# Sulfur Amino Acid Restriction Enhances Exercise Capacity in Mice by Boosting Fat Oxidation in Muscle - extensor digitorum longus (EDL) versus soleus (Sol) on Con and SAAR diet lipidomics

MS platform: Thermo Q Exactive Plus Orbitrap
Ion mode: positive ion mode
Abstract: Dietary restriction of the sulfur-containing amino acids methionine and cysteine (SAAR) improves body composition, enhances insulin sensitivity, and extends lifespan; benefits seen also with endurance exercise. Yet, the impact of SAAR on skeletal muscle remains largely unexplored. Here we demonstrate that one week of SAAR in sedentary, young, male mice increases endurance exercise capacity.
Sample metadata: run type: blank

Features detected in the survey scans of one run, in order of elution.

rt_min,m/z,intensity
8.38,272.258,9.7e4
8.38,305.268,8.8e4
8.38,296.294,8.7e4
8.38,421.340,5.7e4
8.38,553.725,5.4e4
8.38,314.341,5.2e4
8.38,500.431,3.6e4
8.38,554.906,3.5e4
8.38,534.328,3.0e4
8.38,482.420,2.7e4
8.38,397.183,2.7e4
8.41,419.276,1.1e5
8.41,397.294,1.0e5
8.41,305.208,6.3e4
8.41,327.250,5.8e4
8.41,305.247,5.0e4
8.41,496.400,4.2e4
8.43,299.061,1.8e5
8.43,297.242,1.8e5
8.43,485.112,1.4e5
8.43,480.157,1.3e5
8.43,562.236,1.2e5
8.43,298.082,8.8e4
8.43,355.070,7.7e4
8.43,379.320,6.8e4
8.43,473.345,6.5e4
8.43,539.050,5.7e4
8.43,451.363,4.6e4
8.43,295.172,4.4e4
8.43,299.079,4.4e4
8.43,280.235,4.3e4
8.43,399.347,4.2e4
8.43,562.403,4.1e4
8.43,341.108,4.1e4
8.43,750.400,3.6e4
8.43,396.347,3.2e4
8.43,392.228,2.8e4
8.46,518.348,1.1e5
8.46,333.276,6.2e4
8.46,281.051,4.7e4
8.46,752.563,3.7e4
8.46,607.958,3.4e4
8.48,473.290,1.9e5
8.48,788.609,1.1e5
8.48,369.384,8.5e4
8.48,323.255,8.0e4
8.48,400.378,7.2e4
8.48,572.395,5.1e4
8.48,252.167,3.7e4
8.51,251.237,1.5e5
8.51,330.300,5.6e4
8.51,805.607,3.1e4
8.53,407.336,2.0e5
8.53,429.318,1.8e5
8.53,370.295,1.2e5
8.53,697.645,6.5e4
8.53,848.630,5.6e4
8.53,375.250,4.1e4
8.53,283.224,3.9e4
8.53,600.483,3.4e4
8.53,564.360,2.8e4
8.56,363.287,1.9e5
8.56,376.318,1.5e5
8.56,253.216,7.1e4
8.56,392.313,6.5e4
8.56,319.299,5.7e4
8.56,261.221,5.5e4
8.56,287.237,4.5e4
8.56,478.352,4.5e4
8.56,453.441,4.3e4
8.56,350.305,3.9e4
8.56,804.719,3.9e4
8.56,323.294,3.9e4
8.56,386.363,3.7e4
8.56,305.284,3.5e4
8.56,440.410,3.5e4
8.56,500.358,2.7e4
8.58,468.441,8.4e4
8.58,804.604,7.2e4
8.58,492.368,6.1e4
8.58,454.425,4.6e4
8.58,310.159,4.5e4
8.58,740.599,3.7e4
8.58,420.258,3.4e4
8.58,556.456,3.4e4
8.58,363.325,3.3e4
8.58,352.227,3.0e4
8.61,846.651,6.8e4
8.61,301.216,3.2e4
8.61,398.363,3.2e4
8.61,500.380,2.9e4
8.61,421.352,2.7e4
8.61,547.288,2.7e4
8.64,760.578,1.0e5
8.64,393.298,3.8e4
8.64,510.452,3.0e4
8.64,402.357,2.8e4
8.66,341.305,1.5e5
8.66,408.368,1.0e5
8.66,462.415,6.6e4
8.66,436.400,5.5e4
8.66,450.415,5.4e4
8.66,253.252,4.1e4
8.66,442.316,3.7e4
8.66,335.219,2.6e4
8.69,498.452,4.3e4
8.69,383.315,3.0e4
8.69,267.232,2.7e4
8.71,716.552,1.8e5
8.71,372.347,6.2e4
8.71,476.373,4.4e4
8.71,563.478,3.8e4
8.71,325.310,3.3e4
8.71,436.254,2.6e4
8.74,456.405,8.1e4
8.74,904.693,6.7e4
8.74,326.305,4.8e4
8.74,416.337,4.1e4
8.74,451.378,3.1e4
8.74,399.308,2.8e4
8.76,366.298,1.0e5
8.76,470.420,3.6e4
8.76,377.302,3.5e4
8.76,465.378,3.1e4
8.79,709.025,6.9e4
8.79,484.436,5.7e4
8.79,487.360,5.5e4
8.79,324.138,5.4e4
8.79,318.263,5.4e4
8.79,538.483,4.4e4
8.79,340.259,2.7e4
8.81,336.311,9.8e4
8.81,364.342,9.0e4
8.81,418.389,5.4e4
8.81,461.360,5.1e4
8.81,526.483,4.8e4
8.81,620.394,4.3e4
8.81,512.467,3.8e4
8.81,548.337,2.8e4
8.81,293.247,2.6e4
8.84,543.272,1.6e5
8.84,566.347,9.0e4
8.84,393.372,4.0e4
8.84,314.305,3.7e4
8.84,255.084,3.6e4
8.84,526.446,3.3e4
8.84,568.493,3.1e4
8.84,462.146,2.9e4
8.84,497.431,2.7e4
8.84,692.016,2.7e4
8.84,420.295,2.2e4
8.86,325.235,1.7e5
8.86,285.242,1.0e5
8.86,451.426,6.9e4
8.86,335.294,6.0e4
8.86,307.224,5.1e4
8.86,906.672,3.6e4
8.86,456.368,3.6e4
8.86,491.371,3.4e4
8.86,751.072,3.4e4
8.86,707.030,3.4e4
8.86,558.327,2.6e4
8.89,439.425,1.0e5
8.89,410.374,7.1e4
8.89,962.735,5.9e4
8.89,425.410,5.5e4
8.89,397.378,4.2e4
8.89,514.447,3.3e4
8.89,466.410,3.2e4
8.89,570.473,2.6e4
8.89,402.357,2.5e4
8.91,443.334,1.5e5
8.91,421.352,7.4e4
8.91,342.300,6.8e4
8.91,385.378,4.4e4
8.91,528.462,3.0e4
8.91,402.248,2.9e4
8.91,536.887,2.8e4
8.91,413.232,2.3e4
8.94,286.274,9.9e4
8.94,281.247,8.1e4
8.94,464.358,5.9e4
8.94,481.313,5.9e4
8.94,278.248,4.9e4
8.94,381.298,4.5e4
8.94,698.649,4.4e4
8.94,596.525,3.0e4
8.94,463.376,3.0e4
8.94,440.279,2.9e4
8.94,253.140,2.7e4
8.94,558.436,2.4e4
8.97,383.140,6.8e4
8.97,387.384,5.3e4
8.97,492.368,4.4e4
8.97,254.248,4.4e4
8.97,476.358,4.2e4
8.97,923.639,3.8e4
8.97,441.321,3.5e4
8.97,458.384,3.3e4
8.97,510.400,2.8e4
